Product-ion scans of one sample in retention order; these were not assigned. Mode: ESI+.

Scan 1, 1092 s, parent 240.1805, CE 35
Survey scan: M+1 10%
195.1266,1000
196.1229,70

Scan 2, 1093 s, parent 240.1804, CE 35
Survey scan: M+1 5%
195.1049,1000
196.1511,62

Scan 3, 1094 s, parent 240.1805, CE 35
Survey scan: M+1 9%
195.0786,1000
196.1304,65

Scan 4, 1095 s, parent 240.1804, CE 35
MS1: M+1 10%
195.1478,1000
196.1624,77

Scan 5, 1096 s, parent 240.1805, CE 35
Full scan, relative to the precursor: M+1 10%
195.0777,1000
196.2183,64

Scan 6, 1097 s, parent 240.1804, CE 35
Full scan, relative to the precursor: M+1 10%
195.0896,1000
196.1996,70

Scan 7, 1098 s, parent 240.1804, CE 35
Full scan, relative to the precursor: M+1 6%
195.1009,1000
196.1889,68

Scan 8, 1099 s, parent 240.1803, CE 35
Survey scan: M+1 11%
195.0892,1000
196.1001,64

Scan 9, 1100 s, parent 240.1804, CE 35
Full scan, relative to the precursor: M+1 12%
195.0785,1000
196.1395,78

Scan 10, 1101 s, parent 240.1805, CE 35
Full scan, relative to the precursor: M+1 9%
195.1090,1000
196.1499,63

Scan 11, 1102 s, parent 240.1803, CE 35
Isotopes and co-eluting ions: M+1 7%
195.1228,1000
196.2011,68

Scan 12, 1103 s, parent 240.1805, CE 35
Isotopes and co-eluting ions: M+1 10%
195.0950,1000
196.0872,84

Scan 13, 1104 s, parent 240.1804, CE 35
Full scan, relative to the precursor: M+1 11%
195.0993,1000
196.1886,61

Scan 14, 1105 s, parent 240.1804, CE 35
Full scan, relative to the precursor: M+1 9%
195.0885,1000
196.1873,64

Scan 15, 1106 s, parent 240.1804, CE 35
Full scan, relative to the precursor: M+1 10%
195.0518,1000
196.1926,65

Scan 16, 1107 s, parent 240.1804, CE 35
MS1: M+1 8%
195.0979,1000
196.0795,69

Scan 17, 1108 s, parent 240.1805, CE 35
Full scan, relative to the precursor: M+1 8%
195.1069,1000
196.1674,69

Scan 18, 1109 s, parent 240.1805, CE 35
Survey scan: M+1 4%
195.1252,1000
196.1980,67

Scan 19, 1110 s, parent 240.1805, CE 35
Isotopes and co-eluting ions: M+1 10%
195.1106,1000
196.1964,63

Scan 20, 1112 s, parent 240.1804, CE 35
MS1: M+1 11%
195.0963,1000
196.1287,86

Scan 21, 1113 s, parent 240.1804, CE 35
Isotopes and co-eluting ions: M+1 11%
195.0651,1000
196.0788,75

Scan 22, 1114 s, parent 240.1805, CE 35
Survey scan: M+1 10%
195.0667,1000
196.1109,64

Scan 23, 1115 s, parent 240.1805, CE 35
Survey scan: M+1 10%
195.0989,1000
196.1738,68

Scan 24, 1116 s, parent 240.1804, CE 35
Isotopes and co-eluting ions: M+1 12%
195.1196,1000
196.1235,72

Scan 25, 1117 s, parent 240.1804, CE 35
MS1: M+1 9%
195.0964,1000
196.1850,70

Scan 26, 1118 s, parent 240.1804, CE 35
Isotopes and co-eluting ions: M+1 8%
195.0910,1000
196.1925,70

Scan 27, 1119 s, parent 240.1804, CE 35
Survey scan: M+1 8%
195.1379,1000
196.1611,69

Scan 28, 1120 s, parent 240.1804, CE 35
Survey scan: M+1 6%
195.1209,1000
196.0941,66

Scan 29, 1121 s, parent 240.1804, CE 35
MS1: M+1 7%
195.0733,1000
196.2016,72

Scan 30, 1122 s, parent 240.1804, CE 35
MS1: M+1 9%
195.0711,1000
196.1020,73

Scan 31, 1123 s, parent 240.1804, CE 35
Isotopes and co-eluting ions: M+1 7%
195.0768,1000
196.2305,74

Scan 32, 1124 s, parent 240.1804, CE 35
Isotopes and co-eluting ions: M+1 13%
195.0810,1000
196.1799,66

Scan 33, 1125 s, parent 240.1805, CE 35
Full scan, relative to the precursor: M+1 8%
195.1183,1000
196.1184,77

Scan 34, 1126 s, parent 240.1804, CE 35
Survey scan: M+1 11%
195.1001,1000
196.1060,54

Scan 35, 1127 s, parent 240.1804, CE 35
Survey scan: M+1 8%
195.1188,1000
196.1329,62

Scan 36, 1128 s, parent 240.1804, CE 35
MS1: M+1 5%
195.0737,1000
196.0841,62

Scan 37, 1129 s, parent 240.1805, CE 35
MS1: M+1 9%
195.1035,1000
196.1245,71

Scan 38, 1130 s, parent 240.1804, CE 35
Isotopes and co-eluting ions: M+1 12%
195.1463,1000
196.1168,68

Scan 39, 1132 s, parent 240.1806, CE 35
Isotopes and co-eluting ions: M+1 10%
195.1385,1000
196.0908,62

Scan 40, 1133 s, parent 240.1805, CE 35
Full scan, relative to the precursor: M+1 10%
195.1487,1000
196.2572,65

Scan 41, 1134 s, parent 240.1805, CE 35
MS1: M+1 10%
195.0816,1000
196.2110,67

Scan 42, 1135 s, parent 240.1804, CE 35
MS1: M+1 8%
195.0917,1000
196.0845,68

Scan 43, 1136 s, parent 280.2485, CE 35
204.8608,1000
148.9810,325
205.9284,125
262.1548,123
167.0196,112
235.0631,109
238.9860,81
232.9773,81
240.0113,79
263.1063,74
180.0935,58
261.0730,40
149.9614,37
249.0511,36
237.9192,34

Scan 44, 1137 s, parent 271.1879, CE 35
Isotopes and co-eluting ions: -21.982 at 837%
230.8686,1000
253.0478,826
230.0081,600
229.0953,559
224.9048,386
252.1187,202
127.1531,183
246.9438,176
253.9168,169
227.2007,112
236.7970,74
248.0092,66
135.0722,63
193.0689,61
187.0165,59
255.2399,59
251.1868,56
167.0537,54
130.9650,49
226.0732,49
191.9850,45
243.2310,45
199.1845,45
194.0251,44
141.1478,43
184.0391,41
211.0206,40
207.0592,38

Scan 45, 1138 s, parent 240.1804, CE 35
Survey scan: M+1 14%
195.1282,1000
196.1362,94

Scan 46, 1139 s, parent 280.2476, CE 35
204.8638,1000
149.0039,358
206.0046,154
167.0162,133
235.0202,118
262.0591,98
262.9939,86
239.0431,61
233.9525,58
180.1811,55
240.0163,54
233.0047,54
261.0854,52
249.1529,42
201.1076,40
220.9168,39
147.0254,30

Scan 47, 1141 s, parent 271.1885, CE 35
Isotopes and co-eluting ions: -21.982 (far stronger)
230.9809,1000
253.0535,514
229.9221,459
225.0058,347
229.0162,287
252.2610,239
246.8950,165
224.0002,118
226.0748,103
228.1180,103
255.0386,102
248.0150,81
153.1034,55
132.9960,55
208.2382,55
85.0261,53
134.9849,52
242.7293,48
198.9875,46
212.1179,45
263.1505,36
191.9247,34
249.0526,33
211.0788,33
203.2234,32
254.0247,32

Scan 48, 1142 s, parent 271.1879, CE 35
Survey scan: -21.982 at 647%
231.0021,1000
253.0945,917
229.0222,713
224.9661,534
229.9633,418
252.1681,241
85.0828,204
255.2945,157
247.1364,140
81.0646,116
248.0477,112
135.0906,105
154.8630,89
196.9766,85
248.8866,85
103.0673,84
242.1434,80
226.2378,77
227.1925,71
253.9852,63
187.0240,61
234.8525,61
159.0665,58
192.9302,56
228.0848,48
246.2473,47
151.1849,44
96.0549,44

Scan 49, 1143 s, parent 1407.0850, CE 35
1390.5455,1000
1354.0657,851
1360.7129,359

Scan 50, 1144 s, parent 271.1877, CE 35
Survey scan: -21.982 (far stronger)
230.9601,1000
229.0712,897
252.9865,865
230.0297,598
224.8857,529
251.8135,246
126.9602,225
254.0885,216
226.2053,176
227.1981,153
215.0944,125
85.0688,109
254.9923,100
201.1404,88
247.7274,87
170.0774,85
191.1743,69
164.8922,65
141.0919,63
151.0712,61
135.0359,54
235.2903,54
234.2190,53
192.1121,48
243.9669,46
236.9530,45
189.1495,43
157.9839,38

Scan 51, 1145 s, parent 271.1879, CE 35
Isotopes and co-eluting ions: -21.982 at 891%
253.0774,1000
229.9659,1000
228.8982,808
230.9706,722
225.0624,448
252.0258,348
127.0920,255
254.1664,191
226.0621,190
211.0767,167
255.2837,118
247.7925,81
236.9495,78
192.0443,69
235.0531,57
224.1016,57
151.1483,53
251.1224,53
130.9138,49
184.7847,48
134.9466,48
243.8405,47
189.1219,45
158.1561,42
203.0300,40
95.0575,37
146.0141,37
141.1688,33

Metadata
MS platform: LTQ-FT (Thermo Fisher Scientific)
Sample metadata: blank or medium control
Study: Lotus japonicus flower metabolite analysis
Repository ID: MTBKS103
